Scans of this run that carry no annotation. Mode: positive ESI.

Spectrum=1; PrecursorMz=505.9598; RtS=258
mass/charge	Height
89.060	57
102.068	15
124.081	17
133.086	100
134.090	7
137.063	8
144.077	56
146.094	8
155.099	9
166.090	50
175.090	6
177.112	60
188.104	37
210.117	23
221.139	19
232.130	16
254.143	13

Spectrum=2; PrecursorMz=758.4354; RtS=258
mass/charge	Height
89.060	4
133.086	7
144.078	1
155.100	1
166.090	2
177.113	5
188.104	2
199.126	1
210.117	1
221.138	3
232.131	1
265.165	1
747.435	1
748.438	1
755.421	2
755.945	6
756.449	4
758.427	100

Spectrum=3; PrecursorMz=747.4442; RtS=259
mass/charge	Height
87.045	8
89.060	66
117.092	9
131.071	7
133.086	100
134.090	8
144.077	56
166.090	76
175.097	12
177.113	56
188.104	54
210.117	37
221.139	31
232.130	35
254.143	27
265.167	10
276.154	12
747.434	12

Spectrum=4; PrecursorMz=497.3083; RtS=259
mass/charge	Height
73.029	12
80.055	13
89.060	73
102.068	31
124.081	32
133.086	100
134.090	10
144.077	37
146.094	18
155.100	10
166.090	26
177.113	52
188.104	12
221.138	18
349.184	9
393.210	11
437.235	10
481.263	7

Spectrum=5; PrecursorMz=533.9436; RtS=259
mass/charge	Height
89.061	12
133.086	18
144.077	8
166.091	8
177.112	8
182.060	6
503.929	15
513.282	100
513.616	54
513.950	25
518.603	43
518.939	39
519.274	17
519.604	8
530.298	8
530.800	64
531.303	35
533.948	6

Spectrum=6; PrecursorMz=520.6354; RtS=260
mass/charge	Height
73.029	6
80.055	6
89.060	58
102.068	15
124.081	16
133.086	100
134.090	7
137.064	6
144.077	56
146.094	10
155.099	10
166.090	48
177.112	60
188.104	33
210.117	22
221.139	19
232.130	18
254.143	11

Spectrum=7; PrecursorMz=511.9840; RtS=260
mass/charge	Height
80.055	11
89.060	69
102.068	24
124.081	31
133.086	100
134.089	8
144.077	46
146.094	18
155.099	10
166.090	26
168.107	7
177.113	58
188.104	15
221.139	18
349.185	7
393.210	9
437.234	8
481.263	9

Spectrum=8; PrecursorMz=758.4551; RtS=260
mass/charge	Height
87.044	8
89.060	44
102.068	7
117.091	6
131.072	11
133.086	100
134.090	10
146.093	6
155.099	24
175.098	8
177.113	78
178.116	6
199.125	22
221.139	40
243.153	11
265.166	10
309.190	8
353.218	10

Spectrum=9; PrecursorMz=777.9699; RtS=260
mass/charge	Height
87.045	6
89.060	43
117.092	7
124.081	8
133.086	100
146.094	7
155.099	19
168.106	7
175.097	9
177.112	76
188.103	6
199.125	26
210.118	9
221.139	41
243.153	19
265.166	18
309.192	11
353.215	7

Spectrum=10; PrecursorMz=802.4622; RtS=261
mass/charge	Height
89.060	3
133.086	7
155.099	1
166.092	1
177.113	5
188.104	1
199.125	1
221.139	3
232.131	1
243.152	1
254.144	1
265.164	1
791.464	1
791.963	1
799.443	3
799.972	9
800.478	8
802.454	100

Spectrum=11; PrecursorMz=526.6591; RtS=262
mass/charge	Height
80.055	9
87.044	7
89.060	68
102.068	25
124.081	29
133.086	100
134.090	8
144.077	39
146.094	18
155.100	12
166.090	27
177.113	54
188.104	16
210.118	7
221.139	18
393.209	9
437.236	9
481.263	7

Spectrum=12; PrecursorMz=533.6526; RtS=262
mass/charge	Height
73.029	7
80.055	12
87.044	9
89.060	59
102.068	30
124.081	31
131.071	6
133.086	100
134.090	6
144.077	16
146.094	16
155.100	18
166.090	15
177.113	50
188.104	10
199.126	6
210.116	7
221.139	14

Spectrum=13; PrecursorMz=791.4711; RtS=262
mass/charge	Height
87.045	12
89.060	36
117.091	16
131.070	12
133.086	100
144.078	20
166.090	56
175.099	9
177.113	61
178.116	7
188.104	53
210.116	48
221.139	26
232.129	47
254.143	30
265.165	10
276.156	29
353.218	8

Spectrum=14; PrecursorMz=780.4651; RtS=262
mass/charge	Height
87.045	9
89.060	38
124.081	11
131.071	10
133.086	100
134.090	8
146.094	11
155.099	19
175.098	11
177.112	81
199.126	19
219.123	10
221.139	41
222.139	7
243.151	15
265.165	21
309.194	10
353.217	8

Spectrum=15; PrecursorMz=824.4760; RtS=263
mass/charge	Height
89.060	3
133.086	8
155.099	1
166.091	1
177.113	6
188.103	2
199.126	1
210.117	1
221.139	2
232.132	1
254.143	1
265.166	1
813.480	1
813.976	1
821.459	3
821.986	8
822.490	8
824.467	100

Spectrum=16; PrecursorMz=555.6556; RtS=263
mass/charge	Height
80.055	8
87.045	9
89.060	57
102.068	16
124.081	20
133.086	100
144.077	42
146.094	11
155.100	11
166.091	36
177.112	58
188.103	22
210.117	12
221.139	17
232.131	9
265.165	7
393.210	7
437.238	7

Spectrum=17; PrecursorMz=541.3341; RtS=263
mass/charge	Height
80.055	8
89.060	63
102.068	21
124.081	25
133.086	100
134.090	7
144.077	44
146.094	15
155.099	11
166.090	31
168.107	8
177.113	60
188.104	21
210.117	8
221.139	18
349.183	7
393.211	7
437.236	8

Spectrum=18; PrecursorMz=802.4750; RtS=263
mass/charge	Height
89.060	49
117.093	7
124.081	19
131.070	17
133.086	100
134.090	7
155.100	27
168.107	9
175.097	15
177.113	77
199.126	29
221.138	47
243.151	28
265.166	27
309.191	12
353.219	10
799.962	7
800.471	7

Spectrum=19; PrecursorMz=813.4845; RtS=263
mass/charge	Height
87.044	11
89.060	41
117.091	11
131.070	12
133.086	100
134.090	8
144.078	34
166.090	51
177.112	49
188.104	56
210.117	44
221.139	24
232.130	48
254.143	44
276.157	16
298.166	15
309.191	9
811.488	8

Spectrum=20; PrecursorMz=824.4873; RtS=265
mass/charge	Height
87.045	11
89.060	47
124.081	11
131.070	15
133.086	100
134.090	12
155.099	19
175.099	12
177.113	100
199.125	24
221.139	53
243.153	28
265.165	24
309.190	24
353.223	11
441.271	11
821.974	8
822.482	12

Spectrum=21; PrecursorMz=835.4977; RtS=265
mass/charge	Height
89.059	39
117.092	23
133.087	100
144.077	25
166.090	53
177.113	47
188.103	54
210.116	56
221.139	34
232.129	30
254.143	42
265.165	19
276.158	21
283.177	14
298.171	11
320.185	10
833.457	13
835.492	18

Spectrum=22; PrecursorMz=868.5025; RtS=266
mass/charge	Height
89.060	4
117.092	1
131.070	1
133.086	9
134.090	1
177.113	8
199.128	2
221.139	6
243.153	3
265.166	3
309.191	2
353.217	1
857.500	1
858.000	1
865.481	3
866.013	10
866.517	11
868.493	100

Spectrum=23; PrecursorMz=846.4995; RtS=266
mass/charge	Height
89.060	36
131.070	9
133.086	100
146.094	7
155.099	13
175.096	20
177.112	87
199.127	12
221.138	50
243.151	14
254.142	7
265.165	36
266.166	7
309.189	14
353.216	10
397.245	7
843.974	14
844.503	12

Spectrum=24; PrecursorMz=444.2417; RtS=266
mass/charge	Height
73.029	13
89.060	91
102.068	24
124.081	28
133.086	100
137.064	17
144.077	28
146.095	15
152.060	11
166.091	16
174.074	20
177.113	44
196.086	11
218.098	12
221.139	17
349.183	10
442.733	17
444.236	48

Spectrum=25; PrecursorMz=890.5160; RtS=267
mass/charge	Height
89.059	7
117.092	2
133.086	11
155.099	2
177.113	10
188.107	2
199.124	3
221.138	6
243.151	3
265.166	3
309.192	2
353.219	2
397.245	2
880.016	2
887.495	3
888.026	10
888.528	12
890.506	100

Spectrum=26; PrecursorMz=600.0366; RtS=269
mass/charge	Height
80.054	7
89.059	53
102.067	21
124.079	24
133.084	100
144.075	32
146.092	19
155.097	14
166.088	40
168.104	8
177.110	58
188.100	25
199.122	8
210.113	16
221.136	20
232.126	11
254.139	7
393.204	8

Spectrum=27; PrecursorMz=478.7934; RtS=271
mass/charge	Height
73.024	19
80.050	26
87.039	10
89.054	75
102.061	47
111.067	4
124.073	41
131.063	4
133.078	100
134.082	5
144.068	5
146.085	16
155.090	12
166.080	4
168.097	4
175.084	4
177.101	40
221.125	7

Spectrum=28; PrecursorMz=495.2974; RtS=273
mass/charge	Height
73.024	17
80.050	17
87.039	10
89.054	72
102.061	40
124.073	34
133.078	100
144.068	30
146.085	20
155.089	9
166.079	19
177.101	46
188.091	9
210.103	7
221.125	14
393.183	7
437.208	9
481.230	8

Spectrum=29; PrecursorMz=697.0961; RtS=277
mass/charge	Height
87.045	6
89.060	47
102.068	10
117.091	6
124.081	26
133.086	100
146.094	19
155.099	26
166.091	11
175.096	6
177.113	68
188.104	6
190.119	6
199.128	15
210.117	8
221.140	24
243.152	9
265.165	9

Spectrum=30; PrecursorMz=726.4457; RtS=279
mass/charge	Height
80.056	6
87.046	8
89.061	43
102.070	15
117.093	6
124.083	22
131.073	7
133.088	100
134.092	5
146.096	16
155.101	26
168.109	9
175.098	6
177.115	52
199.129	18
221.142	24
243.156	9
265.169	10

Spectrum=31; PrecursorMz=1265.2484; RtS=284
mass/charge	Height
89.066	24
133.095	53
177.125	69
221.153	44
265.180	25
309.210	21
353.245	23
397.268	20
441.299	29
485.324	22
529.357	18
573.390	16
705.473	17
793.523	16
1261.795	59
1262.303	100
1262.814	99
1263.323	52

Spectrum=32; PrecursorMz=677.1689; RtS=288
mass/charge	Height
80.058	10
87.047	12
89.063	43
102.071	31
117.096	6
124.085	38
131.075	7
133.091	100
134.094	5
146.099	24
155.104	25
168.113	11
175.102	7
177.118	59
178.122	6
199.132	13
221.146	18
265.174	6

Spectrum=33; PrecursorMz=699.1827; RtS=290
mass/charge	Height
80.058	8
87.047	9
89.063	42
102.071	25
124.086	40
131.076	7
133.091	100
134.095	7
146.100	27
155.105	29
168.113	11
175.103	9
177.119	70
190.128	6
199.134	19
221.147	23
243.160	10
265.174	11

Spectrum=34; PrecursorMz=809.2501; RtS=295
mass/charge	Height
87.043	13
89.059	38
102.067	15
117.090	10
124.080	27
131.069	9
133.085	100
146.092	22
155.098	29
168.106	16
175.095	9
177.111	81
190.119	13
199.124	25
221.136	38
243.150	16
265.162	20
309.188	11

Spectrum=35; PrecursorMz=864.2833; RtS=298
mass/charge	Height
87.041	11
89.056	46
102.064	14
117.086	13
124.076	19
131.065	11
133.081	100
146.088	25
155.093	21
168.100	20
175.090	12
177.105	79
190.113	14
199.118	24
221.129	44
243.142	19
265.154	22
309.180	12

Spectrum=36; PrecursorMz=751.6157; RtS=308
mass/charge	Height
87.043	14
89.058	51
102.066	24
117.089	13
124.078	30
133.084	100
144.074	21
146.091	24
155.096	18
166.087	27
168.104	18
177.109	68
188.100	23
210.113	19
221.134	29
232.124	11
254.140	14
265.159	14

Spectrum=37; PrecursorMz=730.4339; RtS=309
mass/charge	Height
89.059	46
102.066	17
117.089	8
124.078	24
133.084	100
144.075	16
146.092	21
166.087	23
168.103	14
177.110	59
188.100	22
190.115	8
199.123	13
210.113	15
221.135	29
232.125	20
254.140	9
265.157	9

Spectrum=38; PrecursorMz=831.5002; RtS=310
mass/charge	Height
89.059	35
124.077	18
131.069	13
133.083	100
144.075	12
146.091	25
155.097	13
166.088	19
177.109	66
188.100	13
199.121	14
210.113	17
221.132	30
232.125	14
243.147	12
265.160	20
309.184	15
429.256	25

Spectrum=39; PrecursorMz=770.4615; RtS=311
mass/charge	Height
89.059	53
102.066	18
117.089	15
124.078	41
133.085	100
144.075	16
146.091	28
155.097	22
166.088	28
168.105	18
177.110	74
188.100	28
199.123	14
210.113	25
221.135	33
232.124	15
254.140	18
265.160	18

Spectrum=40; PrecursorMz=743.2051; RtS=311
mass/charge	Height
80.054	10
87.043	18
89.058	50
102.066	25
117.090	11
124.079	43
133.084	100
144.075	16
146.091	19
155.096	24
166.088	26
168.105	17
177.110	71
188.100	24
199.124	12
210.114	12
221.135	29
232.124	12

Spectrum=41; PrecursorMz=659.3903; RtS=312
mass/charge	Height
80.055	10
87.044	9
89.059	51
102.067	31
124.080	34
133.085	100
144.076	24
146.092	27
155.098	16
166.088	25
168.105	11
177.111	68
188.102	22
199.125	10
210.114	14
221.135	20
232.128	15
657.358	17

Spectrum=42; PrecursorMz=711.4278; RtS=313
mass/charge	Height
87.043	12
89.059	50
102.066	27
124.079	36
133.085	100
144.076	28
146.092	28
155.098	13
166.089	28
168.106	15
175.094	9
177.111	78
188.101	29
210.114	17
221.136	25
232.127	15
254.140	16
265.160	10

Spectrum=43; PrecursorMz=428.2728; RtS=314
mass/charge	Height
213.161	4
228.191	4
245.150	6
337.242	5
355.257	100
356.258	25
357.262	3
373.265	8
374.270	4

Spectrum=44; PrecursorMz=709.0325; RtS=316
mass/charge	Height
87.043	15
89.059	67
102.067	31
124.080	28
133.085	100
144.076	25
146.094	24
155.099	18
166.089	27
175.093	10
177.111	71
188.102	26
199.125	10
210.114	18
221.137	20
232.128	15
235.791	10
254.141	17

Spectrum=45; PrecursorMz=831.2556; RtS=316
mass/charge	Height
89.060	26
113.059	11
117.090	15
124.080	29
131.071	14
133.086	100
144.076	19
146.093	26
155.100	25
166.088	22
177.111	75
188.102	23
190.122	11
199.124	21
210.115	15
221.137	29
243.151	24
265.163	14

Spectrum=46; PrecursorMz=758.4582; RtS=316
mass/charge	Height
87.044	14
89.060	51
102.067	21
117.090	10
124.080	38
133.085	100
144.077	14
146.093	26
155.098	14
166.089	15
168.106	13
177.111	66
188.102	13
199.123	20
210.116	14
221.137	29
232.128	8
265.161	9

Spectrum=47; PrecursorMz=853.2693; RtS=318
mass/charge	Height
87.045	19
89.061	65
117.090	21
124.081	16
133.086	87
146.093	32
155.101	28
166.091	48
168.109	30
175.097	14
177.113	100
188.103	29
190.122	19
199.126	28
221.139	49
232.131	26
254.149	14
265.163	27

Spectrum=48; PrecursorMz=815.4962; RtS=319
mass/charge	Height
87.044	19
89.060	44
102.067	16
124.081	22
131.071	12
133.086	100
144.078	12
146.094	20
155.100	11
166.090	14
175.097	14
177.112	61
188.102	14
190.121	11
199.126	20
221.140	25
254.141	10
265.165	15

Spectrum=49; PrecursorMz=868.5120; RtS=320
mass/charge	Height
87.044	10
89.060	47
102.067	14
117.092	17
124.080	37
133.086	100
146.094	21
166.090	15
168.107	19
177.112	59
178.116	12
188.104	17
190.118	11
199.126	20
210.114	11
221.140	31
265.164	19
309.191	9

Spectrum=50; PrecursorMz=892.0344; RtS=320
mass/charge	Height
87.044	21
89.060	56
117.091	31
124.081	30
133.086	100
146.093	23
161.116	17
166.089	21
168.107	15
177.113	70
188.103	16
190.120	22
199.126	16
221.138	36
232.129	15
243.149	16
265.163	16
309.190	19

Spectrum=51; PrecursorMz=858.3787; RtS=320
mass/charge	Height
89.060	36
102.067	15
117.092	16
124.081	29
133.086	100
146.094	41
155.099	22
166.091	18
168.108	29
175.096	18
177.113	76
188.104	22
190.120	16
199.127	20
210.116	23
221.138	32
243.152	23
265.165	28

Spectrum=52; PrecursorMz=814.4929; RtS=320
mass/charge	Height
87.045	10
89.060	31
102.068	13
117.092	15
124.081	38
133.086	100
144.077	11
146.094	28
155.099	17
166.090	12
168.107	18
177.112	64
188.103	17
190.120	12
199.125	22
221.138	25
232.129	11
265.164	13

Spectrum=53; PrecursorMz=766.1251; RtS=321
mass/charge	Height
87.045	13
89.060	50
102.068	30
124.080	34
133.086	100
144.077	19
146.093	22
155.099	23
166.090	24
168.106	22
177.112	77
188.102	14
190.119	12
199.124	12
210.118	17
221.139	29
254.143	16
265.164	15

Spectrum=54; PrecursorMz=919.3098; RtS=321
mass/charge	Height
89.060	38
102.068	20
117.090	20
124.082	15
133.086	100
144.076	12
146.093	17
155.095	19
168.108	16
175.095	12
177.113	64
190.120	17
199.124	23
221.139	48
243.150	25
265.162	22
309.193	17
353.220	15

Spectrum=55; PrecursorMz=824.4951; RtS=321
mass/charge	Height
87.043	13
89.060	49
102.068	20
117.091	23
124.081	43
133.086	100
144.077	20
146.094	32
155.098	15
166.091	24
168.107	26
177.113	80
190.122	16
199.125	24
210.116	18
221.139	35
254.144	15
265.164	20

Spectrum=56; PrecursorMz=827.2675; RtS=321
mass/charge	Height
87.044	17
89.060	50
102.067	23
117.092	20
124.081	39
131.070	16
133.086	100
146.095	22
155.099	21
166.089	21
168.108	23
175.096	17
177.113	74
188.104	20
190.119	15
199.124	18
221.139	43
254.143	15

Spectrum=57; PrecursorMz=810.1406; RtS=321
mass/charge	Height
89.060	44
102.067	21
117.091	17
124.081	49
133.086	100
146.093	22
155.098	18
166.091	15
168.107	14
177.112	63
188.104	14
190.122	12
199.126	20
210.116	13
221.137	33
232.131	13
243.151	12
265.163	19

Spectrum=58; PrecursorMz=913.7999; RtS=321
mass/charge	Height
87.044	21
89.059	58
117.090	28
124.080	28
133.086	100
146.094	32
155.100	16
177.111	84
188.104	12
190.118	26
199.125	14
212.134	12
221.136	44
243.152	17
254.143	13
265.161	22
309.186	12
353.217	18

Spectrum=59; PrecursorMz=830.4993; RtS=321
mass/charge	Height
87.046	14
89.059	38
102.067	28
117.091	13
124.081	32
133.086	100
146.094	24
155.099	40
166.091	23
168.107	17
177.113	69
188.103	19
190.120	17
199.125	19
210.115	19
221.137	51
232.130	16
265.164	20

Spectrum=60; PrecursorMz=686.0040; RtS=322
mass/charge	Height
80.055	11
87.044	12
89.060	50
102.068	30
124.081	52
133.086	100
144.078	22
146.094	28
155.099	15
166.091	18
168.107	22
177.113	71
188.103	13
190.120	10
210.116	12
221.138	26
232.130	11
265.164	11

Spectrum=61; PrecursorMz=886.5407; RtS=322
mass/charge	Height
87.044	15
89.060	30
102.067	12
117.091	22
124.082	34
133.086	100
146.094	36
155.099	15
166.090	25
168.108	19
177.112	81
188.105	19
199.125	37
210.117	16
221.140	60
265.167	42
309.194	18
353.213	11

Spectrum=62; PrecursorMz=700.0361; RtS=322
mass/charge	Height
73.028	9
87.044	11
89.060	53
102.067	32
124.081	45
133.086	100
144.077	15
146.093	26
155.099	16
166.090	16
168.107	16
177.113	61
188.104	17
190.121	10
199.125	12
210.116	10
221.137	21
232.130	9

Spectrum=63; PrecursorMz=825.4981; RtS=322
mass/charge	Height
87.044	13
89.060	52
102.068	15
117.091	21
124.080	25
133.087	100
146.093	42
155.100	32
166.091	21
175.096	18
177.111	68
188.105	13
199.126	12
210.117	14
221.139	31
243.151	13
254.141	22
265.162	13

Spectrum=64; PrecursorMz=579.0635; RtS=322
mass/charge	Height
73.029	14
80.055	15
87.044	9
89.060	58
102.068	38
117.092	8
124.080	48
133.086	100
144.078	24
146.094	28
155.098	13
166.090	18
168.106	11
177.112	54
188.103	14
210.116	15
221.139	13
232.130	9

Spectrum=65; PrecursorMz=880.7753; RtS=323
mass/charge	Height
87.044	21
89.060	45
113.061	13
117.091	13
124.082	30
133.086	100
144.076	14
146.094	31
155.100	26
166.090	15
168.108	15
175.096	21
177.112	73
190.120	17
199.125	14
221.139	33
232.130	12
254.139	14

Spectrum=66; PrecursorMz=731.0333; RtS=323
mass/charge	Height
80.054	10
89.060	51
102.067	20
124.081	44
131.070	12
133.086	100
144.078	16
146.093	35
155.099	23
166.090	15
168.107	17
177.113	65
188.102	15
190.122	14
199.125	14
210.117	18
221.139	31
265.164	10

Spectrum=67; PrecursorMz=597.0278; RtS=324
mass/charge	Height
73.029	14
80.055	16
87.045	10
89.060	52
102.068	40
117.091	9
124.081	43
133.086	100
134.090	7
144.077	18
146.094	23
155.099	11
166.091	22
177.112	43
188.104	10
210.118	8
221.140	12
254.142	6

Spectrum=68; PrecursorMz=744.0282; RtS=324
mass/charge	Height
80.055	10
87.044	13
89.060	41
102.068	30
117.091	11
124.081	47
133.086	100
144.077	12
146.094	30
155.099	14
166.091	26
168.107	14
177.113	65
199.125	14
210.117	11
221.139	24
232.129	12
265.163	10

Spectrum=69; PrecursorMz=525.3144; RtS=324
mass/charge	Height
73.031	15
80.054	31
87.044	13
89.060	77
102.068	67
117.091	9
124.081	37
133.087	100
134.090	9
144.077	14
146.094	18
166.091	14
177.113	42
188.106	14
210.116	15
221.142	14
232.131	14
254.147	8

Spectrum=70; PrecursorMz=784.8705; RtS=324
mass/charge	Height
73.029	10
87.045	17
89.060	66
90.063	11
102.068	45
117.090	9
124.081	41
131.070	8
133.086	100
144.077	23
146.095	34
166.091	19
168.108	10
175.096	8
177.113	57
188.106	10
221.140	14
232.129	10

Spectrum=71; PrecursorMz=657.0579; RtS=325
mass/charge	Height
73.029	21
80.055	20
87.044	17
89.060	70
102.068	35
117.091	8
124.081	49
131.071	8
133.086	100
144.077	16
146.094	27
155.100	12
166.090	15
168.107	14
177.112	53
188.103	10
210.118	8
221.139	16

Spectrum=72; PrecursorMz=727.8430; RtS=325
mass/charge	Height
80.055	15
87.044	14
89.060	58
102.068	33
117.091	11
124.081	44
131.070	11
133.086	100
144.076	17
146.094	38
155.100	21
166.090	16
168.107	19
177.112	75
188.103	14
199.125	13
221.139	22
232.130	9

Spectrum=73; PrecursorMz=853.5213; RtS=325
mass/charge	Height
87.045	17
89.060	49
102.067	16
117.091	15
124.081	41
131.072	21
133.086	100
146.094	32
155.099	24
166.090	22
168.107	22
177.113	76
190.122	27
199.126	17
221.140	36
243.150	18
265.164	24
309.189	16

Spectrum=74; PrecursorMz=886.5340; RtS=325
mass/charge	Height
89.060	53
117.091	19
124.081	33
133.086	100
146.094	33
155.100	14
166.092	14
168.107	32
175.095	12
177.112	73
188.103	15
190.122	16
199.125	19
210.117	12
219.122	15
221.139	31
243.150	14
265.165	21

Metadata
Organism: Homo sapiens
Acquired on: maXis
Preparation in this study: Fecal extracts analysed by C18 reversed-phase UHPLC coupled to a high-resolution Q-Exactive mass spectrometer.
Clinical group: Crohn's disease
Material: feces
Data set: IBD Severity Part 2 Human Samples
